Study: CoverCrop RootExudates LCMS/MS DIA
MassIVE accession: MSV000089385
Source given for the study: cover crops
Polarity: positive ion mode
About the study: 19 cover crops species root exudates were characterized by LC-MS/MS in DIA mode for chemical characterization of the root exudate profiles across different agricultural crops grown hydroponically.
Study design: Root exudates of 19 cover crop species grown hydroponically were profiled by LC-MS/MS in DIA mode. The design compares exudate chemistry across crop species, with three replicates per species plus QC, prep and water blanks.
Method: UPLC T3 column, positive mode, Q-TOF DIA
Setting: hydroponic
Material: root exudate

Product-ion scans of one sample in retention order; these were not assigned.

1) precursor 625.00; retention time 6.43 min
#m/z;Rel. Int.
149.0237;40
193.0502;9
207.0660;28
251.0921;27
265.1077;50
266.1113;8
270.2219;7
272.2379;12
441.2097;7
493.1687;71
494.1723;16
497.1424;100
498.1460;24
601.3201;19

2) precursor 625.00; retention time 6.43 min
#m/z;Rel. Int.
149.0238;40
207.0656;26
251.0918;26
265.1076;45
266.1112;7
270.2220;7
272.2374;9
366.2428;9
493.1684;52
494.1718;11
497.1422;100
498.1456;23
601.3198;39
602.3234;12

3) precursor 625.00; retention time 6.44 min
#m/z;Rel. Int.
149.0235;42
207.0657;28
251.0918;26
258.2218;9
265.1074;42
270.2214;7
272.2373;8
366.2430;10
493.1684;41
494.1718;8
497.1420;100
498.1455;24
601.3196;68
602.3229;19

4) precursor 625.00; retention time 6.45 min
#m/z;Rel. Int.
149.0236;44
193.0499;11
207.0655;32
211.1128;10
251.0919;25
258.2223;11
265.1072;40
270.2221;10
366.2431;10
493.1682;37
497.1420;100
498.1456;24
601.3197;79
602.3234;23

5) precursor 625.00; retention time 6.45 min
#m/z;Rel. Int.
149.0236;41
193.0501;17
207.0659;34
211.1123;12
251.0922;23
258.2220;12
265.1077;35
270.2221;10
493.1682;38
497.1422;100
498.1457;23
521.3293;10
601.3198;56
602.3234;16

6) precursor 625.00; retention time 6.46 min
#m/z;Rel. Int.
149.0236;40
193.0501;20
207.0658;35
211.1127;12
251.0919;22
258.2218;10
265.1077;33
270.2217;9
442.3678;9
493.1684;45
494.1718;10
497.1419;100
498.1458;25
601.3199;28

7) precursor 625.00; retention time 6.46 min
#m/z;Rel. Int.
149.0236;42
193.0498;18
207.0657;36
251.0918;21
258.2221;10
265.1077;34
270.2220;9
439.1006;8
442.3680;14
493.1683;51
494.1721;11
497.1419;100
498.1455;24
601.3196;10

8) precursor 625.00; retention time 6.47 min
#m/z;Rel. Int.
149.0236;46
193.0499;16
207.0655;41
229.0519;10
251.0918;23
258.2219;11
265.1075;36
270.2217;11
439.1003;8
442.3682;22
493.1684;59
494.1721;12
497.1420;100
498.1461;24

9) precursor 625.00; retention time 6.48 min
#m/z;Rel. Int.
149.0237;57
193.0498;12
207.0658;53
229.0509;14
251.0919;24
258.2222;15
265.1077;43
270.2223;14
442.3686;30
493.1687;68
494.1728;15
497.1425;100
498.1462;23
569.1270;21

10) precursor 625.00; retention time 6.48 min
#m/z;Rel. Int.
149.0239;86
207.0656;86
229.0500;29
251.0922;24
258.2220;23
265.1075;59
270.2218;25
329.1369;23
442.3679;34
493.1683;87
494.1721;19
497.1419;100
498.1458;24
569.1271;72

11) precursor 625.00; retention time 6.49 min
#m/z;Rel. Int.
149.0236;80
207.0657;94
229.0491;31
258.2224;22
265.1075;61
270.2222;25
329.1365;47
413.1234;19
442.3683;20
461.1423;28
493.1682;67
497.1422;64
569.1265;100
570.1307;27

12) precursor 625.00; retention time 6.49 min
#m/z;Rel. Int.
149.0237;82
207.0658;98
229.0492;30
254.1917;19
258.2227;24
265.1077;74
270.2221;26
329.1367;80
413.1243;18
461.1430;61
493.1696;56
497.1429;52
569.1273;100
570.1303;24

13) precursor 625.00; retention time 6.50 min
#m/z;Rel. Int.
128.0626;19
149.0238;91
207.0656;98
229.0496;25
258.2225;21
265.1078;96
270.2222;22
329.1364;94
455.2258;23
461.1426;100
462.1458;21
493.1689;40
497.1423;52
569.1273;64

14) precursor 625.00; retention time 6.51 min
#m/z;Rel. Int.
149.0235;66
189.0554;14
207.0656;71
229.0500;13
265.1075;77
270.2223;16
329.1366;72
330.1408;14
455.2250;14
461.1423;100
462.1460;21
493.1689;19
497.1423;39
569.1272;22

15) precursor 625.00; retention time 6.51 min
#m/z;Rel. Int.
91.0544;11
105.0338;13
149.0235;60
189.0559;13
207.0655;62
211.1120;11
265.1075;75
270.2222;14
313.1056;12
329.1367;68
330.1400;11
461.1420;100
462.1461;21
497.1422;36

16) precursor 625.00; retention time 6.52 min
#m/z;Rel. Int.
91.0545;12
105.0340;14
149.0238;61
189.0556;12
207.0657;64
211.1127;13
265.1077;78
266.1113;11
270.2221;14
313.1059;18
329.1367;68
461.1423;100
462.1458;20
497.1427;33

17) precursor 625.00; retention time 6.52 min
#m/z;Rel. Int.
91.0546;12
105.0338;15
149.0239;58
189.0565;12
207.0658;62
229.0480;12
265.1078;74
270.2223;14
313.1056;22
329.1365;64
461.1422;100
462.1461;22
497.1425;26
541.1688;11

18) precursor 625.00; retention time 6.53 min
#m/z;Rel. Int.
105.0337;12
149.0236;54
207.0657;59
229.0482;17
265.1077;72
270.2221;12
280.2071;14
313.1056;19
329.1366;37
453.1163;12
461.1424;100
462.1460;21
497.1424;11
541.1690;12

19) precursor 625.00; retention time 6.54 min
#m/z;Rel. Int.
149.0235;48
189.0550;9
207.0655;53
229.0476;18
265.1074;65
266.1107;10
270.2222;8
280.2062;18
313.1050;10
329.1365;14
453.1158;17
461.1418;100
462.1456;22
541.1680;8

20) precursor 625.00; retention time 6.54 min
#m/z;Rel. Int.
149.0238;44
189.0555;10
207.0657;49
208.0693;6
229.0481;16
265.1076;63
266.1113;10
270.2221;5
277.0714;7
280.2065;17
421.1546;7
453.1159;16
461.1424;100
462.1460;23

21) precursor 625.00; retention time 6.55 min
#m/z;Rel. Int.
121.0289;5
149.0236;40
189.0551;10
207.0656;47
208.0695;6
229.0480;14
265.1077;63
266.1111;10
277.0716;7
280.2066;13
421.1532;7
453.1164;14
461.1424;100
462.1458;23

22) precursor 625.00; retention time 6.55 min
#m/z;Rel. Int.
149.0236;38
189.0552;10
207.0657;45
208.0691;5
229.0477;11
247.0971;5
265.1075;64
266.1110;10
277.0714;8
280.2067;9
421.1526;7
453.1161;10
461.1426;100
462.1457;24

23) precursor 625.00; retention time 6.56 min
#m/z;Rel. Int.
149.0237;36
189.0554;11
207.0656;44
229.0476;10
265.1076;62
266.1109;9
277.0712;8
280.2063;6
380.2586;13
421.1522;8
453.1158;7
461.1422;100
462.1455;24
569.1268;8

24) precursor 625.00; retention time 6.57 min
#m/z;Rel. Int.
149.0236;37
189.0552;11
207.0654;46
229.0475;11
265.1074;61
266.1109;9
277.0713;8
380.2586;40
381.2617;10
421.1523;8
453.1157;6
461.1422;100
462.1455;23
569.1267;19

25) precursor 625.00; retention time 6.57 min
#m/z;Rel. Int.
149.0236;42
189.0555;11
207.0656;51
229.0474;13
265.1074;61
266.1108;9
280.2063;9
380.2586;81
381.2621;22
453.1153;9
461.1421;100
462.1458;22
569.1264;32
570.1299;8

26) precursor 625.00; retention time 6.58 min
#m/z;Rel. Int.
149.0236;45
189.0552;12
207.0657;54
229.0481;14
265.1075;62
266.1111;9
280.2061;9
380.2586;100
381.2622;26
453.1156;12
461.1421;97
462.1455;21
569.1267;35
570.1302;9

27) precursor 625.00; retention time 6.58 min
#m/z;Rel. Int.
149.0236;49
189.0553;14
207.0658;59
229.0478;12
265.1077;69
266.1110;10
277.0715;9
380.2590;81
381.2623;21
416.3160;12
453.1158;17
461.1425;100
462.1459;22
569.1269;26

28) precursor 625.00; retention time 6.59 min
#m/z;Rel. Int.
149.0236;53
189.0552;15
207.0657;59
229.0478;9
265.1075;74
266.1112;11
277.0713;10
380.2586;46
381.2622;12
416.3160;20
453.1157;20
461.1424;100
462.1458;24
569.1270;14

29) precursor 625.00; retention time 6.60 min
#m/z;Rel. Int.
149.0237;58
189.0551;17
207.0656;61
265.1075;81
266.1110;13
277.0712;10
282.2226;12
305.0999;10
380.2586;21
416.3162;23
421.1512;9
453.1155;22
461.1424;100
462.1453;25

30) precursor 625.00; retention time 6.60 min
#m/z;Rel. Int.
149.0237;60
189.0551;17
207.0657;64
265.1077;84
266.1110;13
277.0711;10
282.2225;15
305.1004;12
380.2584;8
416.3162;21
421.1506;9
453.1160;27
461.1427;100
462.1460;25
